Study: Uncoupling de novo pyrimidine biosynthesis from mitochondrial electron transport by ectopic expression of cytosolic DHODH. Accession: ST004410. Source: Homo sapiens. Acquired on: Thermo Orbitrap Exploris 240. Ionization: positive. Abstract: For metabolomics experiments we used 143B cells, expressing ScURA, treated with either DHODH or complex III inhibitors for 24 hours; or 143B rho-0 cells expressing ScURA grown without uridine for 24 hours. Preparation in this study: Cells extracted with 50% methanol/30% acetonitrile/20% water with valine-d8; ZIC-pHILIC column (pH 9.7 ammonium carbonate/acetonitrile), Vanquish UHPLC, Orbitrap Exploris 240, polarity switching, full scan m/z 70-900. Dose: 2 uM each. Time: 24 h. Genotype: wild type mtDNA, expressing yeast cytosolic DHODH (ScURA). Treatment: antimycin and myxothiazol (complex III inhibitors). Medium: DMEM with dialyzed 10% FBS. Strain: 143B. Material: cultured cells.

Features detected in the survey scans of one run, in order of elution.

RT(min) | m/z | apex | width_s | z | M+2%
8.30 | 829.772 | 1.1e5 | 7 | - | -
8.30 | 156.981 | 7.4e4 | 34 | - | -
8.30 | 834.446 | 6.8e4 | 15 | - | -
8.31 | 298.097 | 3.6e5 | 14 | - | -
8.31 | 489.115 | 2.7e5 | 8 | - | -
8.31 | 315.080 | 1.2e5 | 8 | - | -
8.31 | 178.009 | 1.2e5 | 7 | - | -
8.31 | 299.121 | 1.1e5 | 8 | - | -
8.31 | 216.985 | 1.0e5 | 9 | - | -
8.31 | 870.466 | 9.7e4 | 22 | - | -
8.31 | 829.986 | 9.6e4 | 6 | - | -
8.31 | 225.168 | 7.2e4 | 10 | - | -
8.31 | 246.079 | 7.0e4 | 23 | - | -
8.31 | 101.060 | 6.4e4 | 18 | - | -
8.31 | 331.202 | 6.2e4 | 14 | - | -
8.33 | 173.021 | 5.9e5 | 10 | - | -
8.33 | 67.566 | 2.6e5 | 7 | - | -
8.33 | 195.003 | 2.1e5 | 9 | - | -
8.33 | 302.064 | 1.5e5 | 17 | - | -
8.33 | 870.038 | 1.4e5 | 13 | - | -
8.33 | 893.679 | 9.5e4 | 5 | - | -
8.33 | 446.187 | 7.2e4 | 13 | - | -
8.33 | 237.185 | 6.8e4 | 33 | - | -
8.33 | 209.154 | 6.4e4 | 217 | - | -
8.35 | 297.242 | 1.1e5 | 209 | - | -
8.35 | 802.084 | 9.6e4 | 10 | - | -
8.36 | 476.161 | 2.2e5 | 10 | 1 | -
8.36 | 187.001 | 2.1e5 | 13 | - | -
8.36 | 188.997 | 8.2e4 | 10 | - | -
8.36 | 323.002 | 6.2e4 | 7 | - | -
8.38 | 776.878 | 2.4e5 | 26 | - | -
8.38 | 205.082 | 2.2e5 | 12 | - | -
8.38 | 293.098 | 2.1e5 | 7 | - | -
8.38 | 100.039 | 1.7e5 | 46 | - | -
8.38 | 780.103 | 1.2e5 | 9 | - | -
8.38 | 116.034 | 1.2e5 | 11 | - | -
8.38 | 834.217 | 1.0e5 | 11 | - | -
8.38 | 307.991 | 1.0e5 | 8 | - | -
8.38 | 306.059 | 8.7e4 | 7 | - | -
8.38 | 721.674 | 7.5e4 | 11 | - | -
8.38 | 74.024 | 6.9e4 | 11 | - | -
8.38 | 62.060 | 6.5e4 | 8 | - | -
8.38 | 103.087 | 6.3e4 | 40 | - | -
8.39 | 777.341 | 4.1e5 | 24 | - | -
8.39 | 230.991 | 2.8e5 | 14 | - | -
8.39 | 608.063 | 1.4e5 | 16 | - | -
8.39 | 232.986 | 1.4e5 | 11 | - | -
8.39 | 225.196 | 1.3e5 | 35 | - | -
8.39 | 713.132 | 7.6e4 | 22 | - | -
8.39 | 228.028 | 6.0e4 | 9 | - | -
8.41 | 741.127 | 4.4e5 | 10 | 1 | -
8.41 | 343.124 | 2.8e5 | 20 | 1 | -
8.41 | 797.047 | 1.1e5 | 10 | - | -
8.41 | 840.615 | 8.8e4 | 7 | - | -
8.41 | 70.008 | 8.6e4 | 21 | - | -
8.41 | 241.180 | 6.7e4 | 87 | - | -
8.41 | 819.029 | 6.1e4 | 5 | - | -
8.42 | 841.534 | 4.5e5 | 21 | - | -
8.42 | 325.113 | 1.8e5 | 19 | - | -
8.42 | 269.211 | 1.7e5 | 378 | - | -
8.42 | 388.181 | 1.3e5 | 13 | - | -
8.42 | 834.293 | 1.1e5 | 6 | - | -
8.42 | 646.046 | 1.0e5 | 16 | - | -
8.42 | 163.060 | 9.9e4 | 19 | - | -
8.44 | 776.956 | 4.4e5 | 20 | - | -
8.44 | 360.150 | 4.2e5 | 23 | - | -
8.44 | 284.053 | 2.1e5 | 18 | - | -
8.44 | 841.451 | 1.5e5 | 11 | - | -
8.44 | 869.751 | 1.4e5 | 12 | - | -
8.44 | 315.059 | 1.4e5 | 10 | - | -
8.44 | 834.371 | 9.5e4 | 4 | - | -
8.44 | 426.992 | 9.5e4 | 24 | - | -
8.44 | 840.450 | 8.1e4 | 10 | - | -
8.44 | 653.147 | 7.1e4 | 22 | - | -
8.44 | 383.218 | 6.7e4 | 31 | - | -
8.44 | 213.092 | 6.6e4 | 31 | - | -
8.44 | 711.152 | 6.4e4 | 20 | - | -
8.44 | 195.138 | 6.2e4 | 147 | - | -
8.44 | 893.446 | 5.9e4 | 5 | - | -
8.45 | 777.187 | 6.6e5 | 25 | - | -
8.45 | 777.418 | 2.9e5 | 26 | - | -
8.45 | 869.894 | 1.4e5 | 16 | - | -
8.45 | 279.159 | 8.7e4 | 24 | - | -
8.45 | 840.533 | 7.6e4 | 10 | - | -
8.45 | 325.043 | 6.8e4 | 7 | - | -
8.47 | 842.369 | 2.3e5 | 6 | - | -
8.47 | 329.005 | 1.7e5 | 370 | - | -
8.47 | 572.068 | 1.5e5 | 11 | - | -
8.47 | 69.457 | 1.3e5 | 11 | - | -
8.47 | 632.076 | 1.2e5 | 21 | - | -
8.47 | 98.060 | 7.8e4 | 43 | - | -
8.47 | 256.166 | 6.2e4 | 12 | - | -
8.48 | 67.566 | 1.0e6 | 12 | - | -
8.48 | 138.055 | 9.6e5 | 9 | 1 | -
8.48 | 422.036 | 9.1e5 | 12 | 1 | -
8.48 | 168.066 | 6.6e5 | 9 | 1 | -
8.48 | 407.166 | 2.0e5 | 7 | - | -
8.48 | 67.677 | 1.8e5 | 12 | - | -
8.48 | 870.180 | 1.5e5 | 19 | - | -
8.48 | 126.055 | 1.2e5 | 11 | - | -
8.48 | 841.367 | 1.1e5 | 10 | - | -
8.48 | 784.054 | 9.0e4 | 19 | - | -
8.48 | 809.012 | 9.0e4 | 7 | - | -
8.48 | 546.203 | 8.4e4 | 13 | - | -
8.48 | 152.023 | 7.1e4 | 13 | - | -
8.48 | 721.817 | 7.0e4 | 18 | - | -
8.50 | 841.701 | 9.8e5 | 31 | 3 | -
8.50 | 841.618 | 9.5e5 | 14 | 3 | -
8.50 | 405.010 | 7.8e5 | 13 | 1 | -
8.50 | 777.264 | 7.1e5 | 11 | - | -
8.50 | 144.066 | 2.9e5 | 10 | - | -
8.50 | 187.071 | 2.4e5 | 11 | - | -
8.50 | 260.053 | 2.4e5 | 11 | - | -
8.50 | 415.175 | 2.0e5 | 11 | - | -
8.50 | 212.102 | 1.6e5 | 23 | - | -
8.50 | 212.043 | 1.2e5 | 10 | - | -
8.50 | 96.044 | 8.7e4 | 10 | - | -
8.50 | 215.094 | 7.8e4 | 20 | - | -
8.50 | 244.118 | 6.3e4 | 11 | - | -
8.52 | 777.495 | 2.3e5 | 6 | - | -
8.52 | 324.059 | 2.1e5 | 11 | - | -
8.52 | 213.095 | 1.7e5 | 28 | - | -
8.52 | 776.801 | 1.5e5 | 11 | - | -
8.52 | 664.010 | 8.5e4 | 15 | - | -
8.52 | 274.092 | 7.1e4 | 10 | - | -
8.53 | 615.155 | 4.3e5 | 13 | 1 | -
8.53 | 214.099 | 1.9e5 | 33 | - | -
8.53 | 777.573 | 1.6e5 | 8 | - | -
8.53 | 842.454 | 1.2e5 | 14 | - | -
8.53 | 834.140 | 1.2e5 | 14 | - | -
8.53 | 774.630 | 8.6e4 | 7 | - | -
8.53 | 747.386 | 6.8e4 | 10 | - | -
8.53 | 270.191 | 6.3e4 | 145 | - | -
8.53 | 162.998 | 6.0e4 | 16 | - | -
8.55 | 777.033 | 4.7e5 | 25 | - | -
8.55 | 196.126 | 9.9e4 | 378 | - | -
8.55 | 837.952 | 9.7e4 | 19 | - | -
8.55 | 777.650 | 9.7e4 | 10 | - | -
8.55 | 191.066 | 9.5e4 | 10 | - | -
8.55 | 213.101 | 8.0e4 | 33 | - | -
8.56 | 190.107 | 1.0e6 | 18 | 1 | -
8.56 | 884.221 | 2.1e5 | 7 | 1 | -
8.56 | 212.090 | 2.0e5 | 12 | - | -
8.56 | 212.089 | 1.7e5 | 15 | - | -
8.56 | 721.674 | 1.0e5 | 10 | - | -
8.56 | 313.176 | 7.9e4 | 35 | - | -
8.56 | 747.805 | 7.0e4 | 9 | - | -
8.58 | 777.110 | 6.2e5 | 27 | - | -
8.58 | 842.202 | 4.6e5 | 28 | - | -
8.58 | 241.031 | 2.1e5 | 12 | - | -
8.58 | 220.133 | 1.2e5 | 45 | - | -
8.58 | 704.169 | 6.2e4 | 7 | - | -
8.58 | 761.535 | 5.9e4 | 6 | - | -
8.59 | 262.103 | 2.8e5 | 12 | 1 | -
8.59 | 259.129 | 1.6e5 | 7 | - | -
8.59 | 214.107 | 7.3e4 | 12 | - | -
8.59 | 212.104 | 7.2e4 | 15 | - | -
8.59 | 838.201 | 6.6e4 | 14 | - | -
8.61 | 870.324 | 1.1e5 | 19 | - | -
8.61 | 157.988 | 8.1e4 | 37 | - | -
8.61 | 315.159 | 6.5e4 | 9 | - | -
8.61 | 139.018 | 6.2e4 | 32 | - | -
8.62 | 365.106 | 4.6e5 | 7 | - | -
8.62 | 299.121 | 3.6e5 | 8 | 1 | -
8.62 | 652.053 | 3.5e5 | 26 | 1 | -
8.62 | 235.092 | 2.9e5 | 9 | - | -
8.62 | 284.197 | 2.2e5 | 27 | - | -
8.62 | 226.180 | 1.7e5 | 38 | - | -
8.62 | 263.124 | 9.5e4 | 8 | - | -
8.62 | 262.151 | 8.3e4 | 7 | - | -
8.62 | 401.140 | 8.0e4 | 4 | - | -
8.62 | 840.617 | 7.4e4 | 10 | - | -
8.62 | 747.637 | 7.3e4 | 9 | - | -
8.64 | 450.019 | 5.6e5 | 10 | 1 | -
8.64 | 156.077 | 2.0e5 | 10 | - | -
8.64 | 330.073 | 1.9e5 | 7 | - | -
8.64 | 285.119 | 1.5e5 | 6 | - | -
8.64 | 146.165 | 1.4e5 | 5 | - | -
8.64 | 190.993 | 1.2e5 | 4 | - | -
8.64 | 472.001 | 1.1e5 | 7 | - | -
8.64 | 321.103 | 8.4e4 | 5 | - | -
8.64 | 217.082 | 7.7e4 | 8 | - | -
8.64 | 836.945 | 7.4e4 | 8 | - | -
8.64 | 483.015 | 7.1e4 | 26 | - | -
8.64 | 261.121 | 6.5e4 | 6 | - | -
8.64 | 261.156 | 6.3e4 | 6 | - | -
8.64 | 838.449 | 6.2e4 | 8 | - | -
8.66 | 339.264 | 1.1e5 | 30 | - | -
8.66 | 122.081 | 8.1e4 | 35 | - | -
8.66 | 232.140 | 7.3e4 | 9 | - | -
8.66 | 342.202 | 6.9e4 | 7 | - | -
8.67 | 90.091 | 2.3e5 | 20 | - | -
8.67 | 142.948 | 1.9e5 | 8 | - | -
8.67 | 262.907 | 1.4e5 | 4 | - | -
8.69 | 706.066 | 1.9e5 | 7 | - | -
8.69 | 240.925 | 1.4e5 | 5 | - | -
8.70 | 358.876 | 2.4e5 | 5 | - | -
8.70 | 253.008 | 1.4e5 | 6 | - | -
8.70 | 338.902 | 7.2e4 | 6 | - | -
8.72 | 842.119 | 5.6e5 | 28 | - | -
8.72 | 460.824 | 2.8e5 | 6 | - | -
8.72 | 349.054 | 1.3e5 | 9 | - | -
8.72 | 578.776 | 1.1e5 | 7 | - | -
8.72 | 654.771 | 9.2e4 | 7 | - | -
8.72 | 690.127 | 7.2e4 | 5 | - | -
8.72 | 248.088 | 6.1e4 | 10 | - | -
8.72 | 850.200 | 5.9e4 | 13 | - | -
8.73 | 186.076 | 1.1e6 | 8 | 1 | -
8.73 | 176.971 | 9.2e5 | 5 | - | -
8.73 | 221.077 | 2.5e5 | 7 | - | -
8.73 | 138.055 | 2.1e5 | 9 | - | -
8.73 | 514.838 | 1.6e5 | 26 | - | -
8.73 | 556.794 | 1.4e5 | 20 | - | -
8.73 | 353.921 | 1.3e5 | 27 | - | -
8.73 | 531.864 | 7.9e4 | 9 | - | -
8.73 | 231.026 | 6.0e4 | 7 | - | -
8.75 | 336.894 | 8.1e5 | 26 | 1 | -
8.75 | 658.742 | 1.6e5 | 22 | - | -
8.75 | 573.820 | 1.2e5 | 23 | - | -
8.77 | 433.887 | 7.0e5 | 24 | 1 | -
8.77 | 849.866 | 1.2e5 | 8 | - | -
8.77 | 476.827 | 8.9e4 | 19 | - | -
8.77 | 392.882 | 7.0e4 | 26 | - | -
8.77 | 834.216 | 6.0e4 | 9 | - | -
8.78 | 849.949 | 1.6e5 | 7 | - | -
8.78 | 653.787 | 1.6e5 | 18 | - | -
8.78 | 418.865 | 1.3e5 | 23 | - | -
8.78 | 418.857 | 1.1e5 | 18 | - | -
8.78 | 190.957 | 1.0e5 | 18 | - | -
8.78 | 294.905 | 8.8e4 | 26 | - | -
8.78 | 849.782 | 8.4e4 | 13 | 3 | -
8.80 | 136.062 | 3.2e5 | 10 | - | -
8.80 | 417.860 | 1.8e5 | 22 | - | -
8.80 | 492.008 | 1.3e5 | 9 | - | -
8.80 | 188.958 | 1.0e5 | 17 | - | -
8.80 | 332.885 | 8.7e4 | 28 | - | -
8.80 | 636.760 | 8.0e4 | 15 | - | -
8.80 | 338.076 | 6.1e4 | 10 | - | -
8.81 | 335.074 | 8.0e5 | 12 | 1 | -
8.81 | 146.980 | 6.9e5 | 20 | - | -
8.81 | 400.901 | 7.2e4 | 16 | - | -
8.83 | 213.988 | 1.7e5 | 12 | - | -
8.83 | 588.869 | 1.4e5 | 13 | - | -
8.83 | 686.846 | 6.9e4 | 15 | - | -
8.84 | 392.915 | 4.1e5 | 11 | - | -
8.84 | 294.938 | 3.4e5 | 12 | - | -
8.84 | 430.862 | 2.5e5 | 30 | - | -
8.84 | 409.941 | 2.4e5 | 12 | - | -
8.84 | 311.965 | 2.4e5 | 9 | - | -
8.84 | 490.892 | 2.3e5 | 13 | - | -
8.84 | 240.144 | 1.6e5 | 52 | - | -
8.84 | 605.895 | 1.4e5 | 12 | - | -
8.84 | 664.541 | 7.6e4 | 6 | - | -
8.86 | 414.884 | 2.7e5 | 26 | - | -
8.86 | 507.918 | 2.6e5 | 10 | - | -
8.86 | 427.095 | 2.5e5 | 18 | - | -
8.86 | 766.931 | 2.0e5 | 18 | - | -
8.86 | 830.842 | 1.6e5 | 10 | - | -
8.86 | 830.257 | 9.8e4 | 14 | - | -
8.86 | 720.080 | 9.8e4 | 16 | - | -
8.86 | 357.934 | 9.2e4 | 17 | - | -
8.86 | 140.011 | 8.2e4 | 12 | - | -
8.86 | 664.608 | 7.8e4 | 8 | - | -
8.86 | 719.937 | 7.2e4 | 21 | - | -
8.86 | 295.903 | 6.5e4 | 26 | - | -
8.86 | 334.934 | 6.5e4 | 24 | - | -
8.86 | 275.935 | 6.2e4 | 20 | - | -
8.88 | 116.011 | 6.0e5 | 11 | - | -
8.88 | 766.777 | 2.5e5 | 8 | - | -
8.88 | 193.998 | 2.2e5 | 25 | - | -
8.88 | 712.151 | 1.9e5 | 15 | - | -
8.88 | 703.872 | 8.7e4 | 14 | - | -
8.88 | 145.985 | 6.0e4 | 22 | - | -
8.88 | 274.948 | 5.9e4 | 23 | - | -
8.89 | 830.591 | 2.4e5 | 9 | - | -
8.89 | 830.508 | 2.4e5 | 16 | - | -
8.89 | 711.936 | 2.1e5 | 13 | - | -
8.89 | 830.675 | 1.9e5 | 24 | - | -
8.89 | 293.907 | 1.8e5 | 21 | - | -
8.89 | 373.912 | 7.8e4 | 25 | - | -
8.89 | 712.437 | 7.6e4 | 9 | - | -
8.89 | 830.926 | 7.6e4 | 10 | - | -
8.89 | 335.932 | 7.1e4 | 27 | - | -
8.91 | 830.424 | 2.3e5 | 8 | - | -
8.91 | 391.884 | 1.0e5 | 28 | - | -
8.91 | 630.321 | 6.1e4 | 11 | - | -
8.92 | 205.082 | 4.0e5 | 11 | - | -
8.92 | 712.080 | 2.0e5 | 9 | - | -
8.92 | 139.988 | 1.8e5 | 12 | - | -
8.92 | 767.086 | 1.2e5 | 17 | - | -
8.92 | 141.983 | 7.3e4 | 15 | - | -
8.92 | 838.756 | 7.0e4 | 7 | - | -
8.94 | 476.944 | 3.1e5 | 16 | - | -
8.94 | 766.854 | 3.0e5 | 14 | - | -
8.94 | 766.700 | 2.4e5 | 13 | - | -
8.94 | 774.236 | 9.0e4 | 12 | - | -
8.94 | 711.793 | 8.6e4 | 17 | 2 | -
8.94 | 720.223 | 7.0e4 | 13 | - | -
8.94 | 350.858 | 6.5e4 | 26 | - | -
8.95 | 376.971 | 8.9e5 | 15 | 1 | 45
8.95 | 712.008 | 2.2e5 | 28 | - | -
8.95 | 320.021 | 2.2e5 | 13 | - | -
8.95 | 767.009 | 1.6e5 | 14 | - | -
8.95 | 276.155 | 1.2e5 | 10 | - | -
8.95 | 236.957 | 9.4e4 | 28 | - | -
8.95 | 694.848 | 9.2e4 | 15 | - | -
8.95 | 413.897 | 8.0e4 | 25 | - | -
8.97 | 278.994 | 7.0e5 | 14 | 1 | 41
8.97 | 109.028 | 2.9e5 | 9 | - | -
8.97 | 316.904 | 1.9e5 | 26 | - | -
8.97 | 711.865 | 1.4e5 | 8 | - | -
8.97 | 830.341 | 1.3e5 | 14 | - | -
8.97 | 766.469 | 1.2e5 | 11 | - | -
8.97 | 500.023 | 1.1e5 | 9 | - | -
8.97 | 207.005 | 1.0e5 | 9 | - | -
8.99 | 474.948 | 6.5e5 | 16 | 1 | -
8.99 | 322.016 | 1.0e5 | 13 | - | -
8.99 | 333.931 | 8.2e4 | 27 | - | -
8.99 | 213.149 | 7.0e4 | 372 | - | -
9.00 | 160.043 | 1.7e5 | 11 | - | -
9.00 | 720.366 | 6.9e4 | 20 | - | -
9.00 | 304.162 | 6.0e4 | 11 | - | -
9.02 | 448.835 | 1.2e5 | 28 | - | -
9.02 | 338.886 | 1.0e5 | 17 | - | -
9.02 | 447.068 | 9.2e4 | 9 | - | -
9.02 | 245.057 | 8.7e4 | 12 | - | -
9.02 | 454.816 | 7.8e4 | 27 | - | -
9.02 | 618.700 | 7.6e4 | 22 | - | -
9.02 | 400.949 | 7.3e4 | 11 | - | -
9.02 | 777.572 | 7.3e4 | 11 | - | -
9.03 | 120.966 | 1.1e5 | 14 | - | -
9.03 | 496.930 | 6.8e4 | 8 | - | -
9.03 | 454.958 | 6.6e4 | 12 | - | -
9.05 | 218.943 | 1.4e5 | 14 | - | -
9.05 | 414.897 | 1.2e5 | 11 | - | -
9.05 | 528.839 | 1.0e5 | 28 | - | -
9.05 | 546.812 | 6.8e4 | 17 | - | -
9.06 | 460.825 | 2.8e5 | 13 | - | -
9.06 | 358.876 | 1.8e5 | 12 | - | -
9.06 | 398.953 | 1.6e5 | 13 | - | -
9.06 | 258.663 | 1.4e5 | 19 | - | -
9.06 | 522.203 | 9.0e4 | 15 | - | -
9.06 | 171.005 | 7.3e4 | 9 | - | -
9.06 | 176.038 | 7.0e4 | 27 | - | -
9.08 | 191.066 | 9.5e5 | 9 | 1 | -
9.08 | 198.953 | 4.6e5 | 15 | - | -
9.08 | 213.048 | 1.5e5 | 8 | - | -
9.08 | 240.925 | 1.4e5 | 12 | - | -
9.08 | 209.059 | 1.3e5 | 11 | - | -
9.08 | 225.016 | 9.7e4 | 12 | - | -
9.08 | 134.045 | 9.6e4 | 12 | - | -
9.08 | 220.935 | 8.1e4 | 11 | - | -
9.08 | 480.936 | 6.0e4 | 14 | - | -
9.10 | 243.026 | 7.3e5 | 12 | 1 | -
9.10 | 283.019 | 5.4e5 | 12 | 1 | -
9.10 | 219.005 | 2.6e5 | 8 | - | -
9.10 | 142.948 | 1.9e5 | 13 | - | -
9.10 | 659.903 | 6.9e4 | 10 | - | -
9.10 | 365.106 | 6.5e4 | 14 | - | -
9.10 | 416.873 | 6.1e4 | 6 | - | -
9.11 | 273.037 | 5.7e5 | 11 | 1 | -
9.11 | 261.037 | 4.6e5 | 8 | - | -
9.11 | 313.030 | 3.3e5 | 8 | - | -
9.11 | 237.016 | 2.0e5 | 8 | - | -
9.11 | 338.902 | 8.0e4 | 10 | - | -
9.11 | 352.935 | 6.8e4 | 20 | - | -
9.11 | 306.095 | 6.7e4 | 10 | - | -
9.13 | 262.907 | 9.8e4 | 12 | - | -
9.13 | 711.793 | 9.3e4 | 8 | - | -
9.13 | 330.073 | 7.4e4 | 9 | - | -
9.14 | 705.797 | 2.7e5 | 29 | 1 | -
9.14 | 777.187 | 2.2e5 | 10 | - | -
9.14 | 611.026 | 7.3e4 | 6 | - | -
9.14 | 580.974 | 6.1e4 | 10 | - | -
9.16 | 706.083 | 8.1e5 | 39 | - | -
9.16 | 705.940 | 6.1e5 | 36 | - | -
9.16 | 131.118 | 5.3e5 | 16 | - | -
9.16 | 589.045 | 4.5e5 | 8 | 1 | -
9.16 | 618.450 | 3.1e5 | 21 | - | -
9.16 | 212.099 | 2.7e5 | 6 | - | -
9.16 | 777.264 | 2.5e5 | 11 | - | -
9.16 | 665.039 | 1.9e5 | 8 | - | -
9.16 | 823.930 | 1.6e5 | 5 | - | -
9.16 | 114.091 | 1.3e5 | 75 | - | -
9.16 | 842.369 | 9.1e4 | 23 | - | -
9.16 | 664.875 | 7.0e4 | 6 | - | -
9.17 | 706.226 | 8.2e5 | 24 | - | -
9.17 | 617.823 | 7.9e5 | 37 | 2 | -
9.17 | 250.038 | 5.3e5 | 13 | - | -
9.17 | 617.698 | 4.0e5 | 30 | - | -
9.17 | 711.936 | 1.6e5 | 10 | - | -
9.17 | 212.087 | 1.2e5 | 13 | - | -
9.17 | 502.987 | 1.0e5 | 12 | - | -
9.17 | 64.899 | 8.1e4 | 9 | - | -
9.17 | 201.984 | 6.6e4 | 8 | - | -
9.19 | 618.199 | 7.7e5 | 37 | - | -
9.19 | 706.513 | 3.3e5 | 30 | - | -
9.19 | 706.656 | 2.5e5 | 11 | - | -
9.19 | 567.062 | 1.5e5 | 9 | - | -
9.19 | 720.223 | 8.4e4 | 8 | - | -
